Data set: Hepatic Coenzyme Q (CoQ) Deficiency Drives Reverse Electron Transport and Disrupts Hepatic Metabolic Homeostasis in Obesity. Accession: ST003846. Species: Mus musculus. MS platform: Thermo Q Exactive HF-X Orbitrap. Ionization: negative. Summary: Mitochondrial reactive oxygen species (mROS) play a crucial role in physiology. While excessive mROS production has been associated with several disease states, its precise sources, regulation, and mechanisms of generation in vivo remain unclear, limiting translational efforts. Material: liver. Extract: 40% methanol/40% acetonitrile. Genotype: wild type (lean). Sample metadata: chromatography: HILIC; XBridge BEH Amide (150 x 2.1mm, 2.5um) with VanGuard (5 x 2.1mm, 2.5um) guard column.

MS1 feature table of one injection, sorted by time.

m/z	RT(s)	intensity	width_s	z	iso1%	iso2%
442.677	166	1.4e4	9	-	-	-
286.772	166	1.3e4	9	-	-	-
98.967	168	7.8e4	20	-	-	-
186.859	168	3.4e4	4	-	-	-
184.862	168	2.5e4	7	-	-	-
172.909	168	2.1e4	18	-	-	-
175.826	168	2.0e4	7	-	-	-
134.838	169	3.9e4	7	-	-	-
74.962	170	2.0e4	8	-	-	-
141.980	170	1.6e4	8	-	-	-
232.951	170	1.6e4	11	-	-	-
356.965	170	1.5e4	6	-	-	-
185.043	170	1.4e4	7	-	-	-
314.955	170	1.4e4	6	-	-	-
157.873	172	7.9e4	22	-	-	-
222.937	172	2.4e4	7	-	-	-
152.002	172	1.8e4	12	-	-	-
290.945	173	2.8e4	27	-	-	-
480.105	175	5.8e4	6	1	22	25
157.871	175	3.6e4	16	-	-	-
194.046	175	1.9e4	7	-	-	-
300.040	176	1.7e5	7	1	7	4
239.040	176	1.5e5	5	-	-	-
214.996	176	4.8e4	10	-	-	-
315.026	176	4.6e4	5	-	-	-
254.016	176	4.3e4	27	-	-	-
193.014	176	4.0e4	5	-	-	-
158.034	176	3.6e4	5	-	-	-
321.043	176	3.6e4	7	-	-	-
397.029	176	3.5e4	5	-	-	-
261.022	176	2.8e4	7	-	-	-
254.935	176	2.1e4	5	-	-	-
140.956	176	1.8e4	67	-	-	-
337.008	176	1.7e4	5	-	-	-
214.833	176	1.6e4	45	-	-	-
161.009	176	1.5e4	35	-	-	-
343.025	176	1.5e4	5	-	-	-
140.010	176	1.5e4	7	-	-	-
511.255	176	1.5e4	8	-	-	-
179.019	176	1.4e4	5	-	-	-
